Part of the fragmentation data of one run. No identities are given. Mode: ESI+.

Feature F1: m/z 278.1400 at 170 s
118.091	16
141.090	14
161.063	29
166.082	10
217.098	11
221.086	11
232.133	31
249.092	13
274.997	10
278.141	100

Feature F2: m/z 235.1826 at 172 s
86.099	12
97.064	6
136.006	5
169.061	5
209.205	2
217.135	8
219.107	6
229.992	4
235.179	100

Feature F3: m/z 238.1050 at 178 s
120.081	52
177.052	32
180.064	44
181.085	26
191.148	40
192.103	100
193.105	27
220.096	81
221.237	32
238.106	31

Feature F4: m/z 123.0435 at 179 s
107.066	19
123.041	100

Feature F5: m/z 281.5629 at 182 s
98.977	21
110.066	15
123.042	25
181.048	100
182.050	24
201.004	25
227.119	16
229.157	16
239.023	15
263.151	26

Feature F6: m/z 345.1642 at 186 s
137.061	100
145.095	33
177.099	38
181.050	60
204.106	33
205.160	40
207.032	36
223.161	34
235.113	42
257.048	33

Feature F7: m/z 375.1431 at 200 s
128.063	13
137.062	100
162.062	11
179.074	10
192.082	12
219.074	12
233.081	23
295.096	9
327.094	15
357.195	15

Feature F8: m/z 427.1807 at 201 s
126.127	100
127.130	10
163.114	16
187.049	9
314.164	9
321.125	8
377.186	16
381.200	9
425.185	73
427.183	62

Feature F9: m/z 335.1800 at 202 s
123.090	8
127.075	11
173.079	7
193.092	7
219.036	14
258.089	8
301.165	13
303.128	8
333.131	8
335.181	100

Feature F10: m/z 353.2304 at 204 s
91.064	5
115.071	6
163.118	6
206.135	7
239.238	7
293.163	6
335.218	7
351.163	8
351.214	23
353.228	100

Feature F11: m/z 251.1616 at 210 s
139.037	9
178.998	6
203.072	5
228.049	4
233.125	3
235.134	8
235.162	3
241.031	4
241.109	6
251.161	100

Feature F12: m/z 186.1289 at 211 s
121.067	22
145.056	23
145.931	17
163.009	12
163.113	100
181.121	39
186.131	91

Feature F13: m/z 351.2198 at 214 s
235.097	5
251.125	6
293.182	3
326.013	3
333.144	3
333.203	5
334.215	4
349.194	3
349.232	3
351.215	100

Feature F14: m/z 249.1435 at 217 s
157.058	10
213.126	9
226.949	6
243.105	9
249.144	100

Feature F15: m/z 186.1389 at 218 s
121.019	10
123.117	11
127.091	13
135.080	10
145.100	10
163.113	100
163.198	10
177.021	11
181.125	61
182.137	11

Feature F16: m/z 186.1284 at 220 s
114.971	15
127.099	12
131.092	10
139.109	11
141.098	16
145.101	18
163.114	85
164.112	18
181.128	32
186.130	100

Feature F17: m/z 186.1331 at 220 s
75.026	10
99.066	10
114.970	9
127.095	25
135.082	9
145.930	10
147.088	9
163.115	82
181.119	21
186.130	100

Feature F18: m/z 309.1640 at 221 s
145.099	20
193.124	27
215.143	18
253.998	15
263.036	16
275.197	14
291.152	13
307.179	15
307.207	18
309.167	100

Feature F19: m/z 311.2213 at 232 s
99.042	19
175.147	39
193.157	29
209.118	21
211.171	31
217.159	16
275.204	35
293.213	51
294.217	48
311.219	100

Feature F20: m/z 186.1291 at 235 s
95.052	5
99.061	7
127.070	5
127.090	5
134.014	5
145.101	18
163.115	77
164.116	19
181.126	35
186.130	100

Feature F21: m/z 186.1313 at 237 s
99.059	7
127.095	13
145.100	17
151.072	7
153.024	7
163.113	79
167.107	9
168.102	7
181.127	16
186.131	100

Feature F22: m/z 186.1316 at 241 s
127.095	12
145.104	20
146.956	6
163.114	98
164.116	9
169.094	5
173.160	6
181.124	54
182.128	5
186.129	100

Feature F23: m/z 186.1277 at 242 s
127.094	6
145.103	8
163.114	100
164.116	15
169.093	4
181.125	50
186.128	65

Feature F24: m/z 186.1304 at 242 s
127.097	9
145.106	7
163.115	100
164.118	8
181.126	26
186.129	70

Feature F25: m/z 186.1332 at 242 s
127.093	11
145.102	6
163.114	100
164.117	8
181.127	15
186.131	73

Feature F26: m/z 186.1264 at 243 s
79.007	5
99.078	6
127.095	5
128.095	4
145.104	28
163.114	100
164.113	12
181.125	43
182.126	13
186.130	66

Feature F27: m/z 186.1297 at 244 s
93.037	5
127.092	7
145.107	12
163.114	100
164.113	11
181.124	28
182.128	8
186.130	98

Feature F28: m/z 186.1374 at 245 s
89.045	7
93.036	9
135.080	9
140.081	8
145.103	18
157.019	8
162.004	8
163.113	100
164.113	17
181.125	53

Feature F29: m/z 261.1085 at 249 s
77.980	2
115.035	3
143.106	8
194.928	14
225.139	12
227.161	11
241.186	10
251.107	23
261.107	100

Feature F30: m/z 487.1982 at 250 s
107.049	5
109.100	6
121.099	5
161.065	6
178.058	10
223.070	5
243.140	5
245.087	6
325.143	100
326.148	20

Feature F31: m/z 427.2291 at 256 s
99.046	8
103.052	7
181.055	8
197.034	8
211.102	7
323.186	9
365.182	11
393.239	11
410.253	9
427.228	100

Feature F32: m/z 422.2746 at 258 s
189.104	16
207.148	14
223.092	14
227.128	14
245.135	39
264.152	14
295.188	15
347.058	15
376.252	15
387.242	100

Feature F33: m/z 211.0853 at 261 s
105.034	17
125.096	16
151.144	9
153.125	13
169.118	18
193.078	15
193.160	25
194.076	12
195.122	18
211.086	100

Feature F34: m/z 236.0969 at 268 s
86.096	68
109.098	100
136.005	65
177.047	40
219.167	44

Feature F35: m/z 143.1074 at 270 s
103.008	8
143.105	100

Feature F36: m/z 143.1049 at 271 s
85.114	4
131.977	18
143.106	100

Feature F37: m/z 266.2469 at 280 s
135.043	16
170.193	15
201.119	13
206.085	15
224.005	13
242.980	14
246.229	14
249.155	15
253.053	17
266.244	100

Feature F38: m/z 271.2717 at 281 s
169.017	5
235.172	6
240.230	100
241.230	22
242.055	6
245.156	4
252.196	5
254.237	9
255.249	5
271.274	63

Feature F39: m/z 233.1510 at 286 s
122.857	42
171.098	98
199.126	67
205.188	100

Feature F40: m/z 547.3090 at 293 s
157.088	55
175.099	64
245.149	72
341.189	82
369.244	100
373.226	79
399.161	64
433.188	57
511.286	78
529.305	71

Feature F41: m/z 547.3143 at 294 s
181.121	43
189.111	51
227.132	52
245.141	82
359.216	64
369.211	43
373.227	41
387.234	100
513.307	42
529.349	45

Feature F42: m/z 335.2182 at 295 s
149.132	7
213.115	6
235.164	6
248.161	7
283.099	7
291.012	8
316.295	12
333.162	17
333.206	7
335.215	100

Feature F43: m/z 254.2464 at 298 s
145.098	4
195.085	8
199.063	9
219.168	10
224.231	10
235.228	9
236.139	10
236.239	23
237.224	7
254.245	100

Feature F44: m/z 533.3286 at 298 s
143.113	74
184.071	88
191.107	75
193.127	100
217.140	75
231.130	100
279.194	82
387.244	85
531.275	81
531.310	85

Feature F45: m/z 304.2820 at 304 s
101.066	23
125.058	17
251.189	18
261.149	11
265.089	20
267.152	20
268.266	34
269.266	18
286.275	100
287.275	39

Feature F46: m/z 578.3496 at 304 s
227.128	45
283.171	37
293.170	36
370.234	42
373.223	100
387.238	36
419.239	42
525.324	47
543.320	45
561.336	65

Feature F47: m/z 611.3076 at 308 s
89.061	5
155.110	4
191.106	5
345.195	6
409.216	5
423.200	12
437.215	15
579.315	6
609.324	13
611.304	100

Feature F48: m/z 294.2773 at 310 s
122.054	13
149.138	13
151.115	16
177.015	13
227.054	17
233.149	14
239.130	10
266.120	11
278.291	14
294.278	100

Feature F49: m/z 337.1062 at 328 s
125.013	16
158.067	11
167.107	22
168.072	16
179.100	12
235.076	20
309.187	17
313.922	17
335.173	11
337.105	100

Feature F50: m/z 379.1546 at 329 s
95.048	15
95.084	13
96.929	12
173.098	13
199.110	16
201.151	12
343.248	32
377.237	40
377.271	14
379.151	100

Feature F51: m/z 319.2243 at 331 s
79.060	19
96.054	18
99.094	14
197.111	17
223.096	14
231.144	15
259.211	17
263.039	20
315.103	18
319.223	100

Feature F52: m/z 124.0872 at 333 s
83.022	3
107.088	13
124.087	100

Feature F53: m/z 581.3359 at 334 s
149.106	6
219.173	6
235.131	6
367.275	8
393.228	16
409.229	12
421.232	7
422.226	8
579.349	12
581.327	100

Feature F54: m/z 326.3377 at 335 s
133.091	7
139.120	9
188.099	7
191.137	5
237.093	7
279.989	6
291.208	7
293.209	7
307.189	14
326.338	100

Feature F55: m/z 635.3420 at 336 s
249.110	10
249.192	6
265.149	6
305.174	6
345.082	7
447.246	6
598.288	7
633.356	25
633.407	7
635.341	100

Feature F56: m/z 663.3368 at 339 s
111.079	5
249.107	13
250.110	6
299.164	5
399.210	4
417.250	5
475.234	12
660.392	6
661.378	8
663.336	100

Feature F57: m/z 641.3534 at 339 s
125.096	23
134.082	22
227.130	100
228.132	43
397.221	63
415.232	62
453.241	30
623.335	40
624.354	26
641.357	27

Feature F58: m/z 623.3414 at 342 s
267.940	16
269.938	13
331.943	13
413.976	23
475.991	15
478.001	18
540.010	20
558.007	13
621.334	16
623.335	100

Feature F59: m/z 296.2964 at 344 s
175.108	10
232.223	12
249.219	11
253.938	14
259.208	15
266.286	19
275.201	14
278.282	24
294.214	13
296.297	100

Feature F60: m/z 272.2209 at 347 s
90.056	100
157.099	16
169.106	16
181.158	15
199.001	20
219.210	14
254.203	13
256.120	18
257.175	17
270.321	31

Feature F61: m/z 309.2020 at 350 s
179.109	25
179.138	37
219.129	38
245.187	27
259.077	40
273.177	28
280.152	34
291.201	100
292.200	41
309.202	31

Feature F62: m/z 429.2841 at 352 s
111.079	7
167.142	6
265.143	6
281.245	6
291.249	6
315.287	7
378.160	5
394.272	6
395.203	5
429.284	100

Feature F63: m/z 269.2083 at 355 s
133.107	26
205.194	19
223.208	21
245.109	14
269.206	100

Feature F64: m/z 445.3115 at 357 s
107.089	9
113.054	7
167.069	9
174.133	7
183.100	6
189.113	7
297.197	8
331.184	7
382.153	7
445.317	100

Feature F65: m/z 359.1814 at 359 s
119.088	19
148.989	100
151.001	16
157.100	14
163.073	15
167.000	33
187.080	14
269.233	14
291.217	17
357.267	37

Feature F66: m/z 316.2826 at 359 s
106.086	67
183.135	52
216.053	66
223.075	49
226.252	46
253.214	47
255.225	45
256.236	100
298.283	65
314.347	50

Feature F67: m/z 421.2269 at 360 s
132.973	17
174.021	10
277.205	11
337.223	12
341.266	100
342.273	17
349.147	16
375.229	12
381.166	13
421.222	23

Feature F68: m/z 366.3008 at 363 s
95.082	38
106.088	100
109.103	48
141.091	43
183.112	49
217.117	65
227.134	42
255.174	40
345.212	39
347.240	51

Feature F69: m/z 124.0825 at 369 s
124.035	12
124.082	100

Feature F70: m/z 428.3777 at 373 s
91.054	3
95.085	3
136.013	3
169.086	3
253.187	3
309.278	74
310.283	29
311.291	6
411.314	3
428.374	100

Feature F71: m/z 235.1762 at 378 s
86.098	100
106.993	49
125.032	40
149.084	59
177.969	23
179.037	53
182.822	16
196.854	8
217.075	25
217.204	48

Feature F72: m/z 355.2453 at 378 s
91.058	37
113.082	38
118.076	50
153.066	48
282.222	34
331.107	37
331.307	97
332.308	100
353.279	34
353.362	41

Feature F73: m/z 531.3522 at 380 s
189.109	26
190.118	21
227.129	37
255.235	22
343.250	24
369.228	31
371.249	24
387.239	44
513.346	34
531.352	100

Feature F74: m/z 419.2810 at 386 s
133.102	12
143.068	13
171.065	10
189.161	13
251.140	12
320.196	16
356.305	10
400.364	18
417.164	10
419.275	100

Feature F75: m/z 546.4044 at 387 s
141.086	25
155.084	25
177.116	35
247.198	32
248.207	25
335.245	24
403.227	39
403.254	25
529.371	25
546.409	100

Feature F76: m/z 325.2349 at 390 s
98.985	16
119.050	15
157.103	9
247.240	14
251.224	11
289.177	12
306.248	11
307.212	9
308.327	9
325.230	100

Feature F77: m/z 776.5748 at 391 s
133.086	8
177.112	13
178.109	4
213.225	5
485.290	4
693.990	5
759.541	6
760.548	4
774.491	4
776.571	100

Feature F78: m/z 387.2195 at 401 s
148.988	12
385.292	100
387.216	10

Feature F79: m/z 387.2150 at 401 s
148.984	15
155.103	7
167.002	6
176.020	7
185.131	6
300.089	8
333.282	7
369.110	6
385.294	100
387.218	13

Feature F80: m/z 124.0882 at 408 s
115.963	11
124.087	100

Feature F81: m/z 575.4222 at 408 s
197.134	7
280.153	8
284.261	7
313.264	7
377.206	7
395.369	8
413.376	11
414.383	10
515.262	7
575.416	100

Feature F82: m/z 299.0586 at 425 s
119.082	55
233.235	74
239.242	53
248.991	68
249.989	70
267.006	100
281.043	76
283.038	85
285.036	93
297.247	59

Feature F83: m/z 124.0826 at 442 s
115.962	2
124.085	100

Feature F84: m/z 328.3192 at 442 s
95.087	6
113.099	5
187.129	5
201.146	7
207.123	6
239.118	5
292.261	5
309.211	9
326.080	10
328.318	100

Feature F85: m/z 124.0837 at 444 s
115.972	5
124.086	100

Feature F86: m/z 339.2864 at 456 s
127.150	1
139.110	2
143.145	2
197.041	2
211.203	1
292.087	2
303.315	1
321.287	2
337.187	2
339.286	100

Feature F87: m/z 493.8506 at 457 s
89.060	100
99.123	44
133.086	67
177.115	51
221.142	52
225.253	55
313.305	58
373.713	78
441.310	42
491.331	57

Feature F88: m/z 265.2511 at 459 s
99.069	25
112.051	17
177.163	12
205.170	10
247.229	35
265.249	100

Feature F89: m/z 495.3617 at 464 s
95.091	82
133.086	73
159.116	68
179.115	73
184.094	72
195.092	66
223.090	69
283.256	100
383.256	61
493.343	60

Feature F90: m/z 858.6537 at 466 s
89.061	25
97.103	13
177.107	16
227.133	14
277.211	13
406.233	14
495.359	13
679.472	13
856.596	18
858.648	100

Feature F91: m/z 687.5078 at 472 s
204.077	6
227.181	5
311.161	9
341.209	8
369.146	5
467.348	5
559.421	5
684.472	6
685.504	7
687.499	100

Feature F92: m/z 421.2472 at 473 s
83.088	11
93.073	10
133.084	13
189.128	8
195.120	9
196.995	29
254.163	8
309.120	47
419.370	18
421.251	100

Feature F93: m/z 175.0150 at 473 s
95.046	6
175.014	100

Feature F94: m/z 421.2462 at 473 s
113.138	10
117.095	9
196.123	9
197.000	20
231.108	9
309.119	25
337.188	9
405.353	11
419.370	24
421.246	100

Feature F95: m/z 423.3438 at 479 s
95.050	11
100.109	9
165.156	12
203.183	11
249.183	10
273.258	11
305.174	11
324.338	13
421.289	9
423.342	100

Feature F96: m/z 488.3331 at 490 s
89.061	30
133.100	21
161.120	14
177.110	48
178.113	16
195.135	19
221.140	14
477.333	17
486.361	16
488.338	100

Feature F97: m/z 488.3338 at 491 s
89.063	18
133.083	100
141.164	24
177.110	28
195.135	18
233.110	42
304.228	18
349.192	19
437.230	30
477.341	18

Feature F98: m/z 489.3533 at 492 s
99.085	13
103.052	11
137.092	12
233.113	100
234.115	15
287.145	11
385.368	9
487.338	21
487.382	13
489.352	85

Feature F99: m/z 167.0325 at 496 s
124.086	100
125.077	14
149.015	33

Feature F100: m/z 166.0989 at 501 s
124.086	31
125.089	7
148.086	11
149.088	6
166.098	100

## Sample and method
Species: Homo sapiens
Acquired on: maXis
Study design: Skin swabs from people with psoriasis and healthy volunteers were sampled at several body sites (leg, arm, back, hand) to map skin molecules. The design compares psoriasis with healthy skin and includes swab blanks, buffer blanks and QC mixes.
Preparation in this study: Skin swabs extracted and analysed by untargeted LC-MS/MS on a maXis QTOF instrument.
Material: skin swab
Clinical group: psoriasis
Project: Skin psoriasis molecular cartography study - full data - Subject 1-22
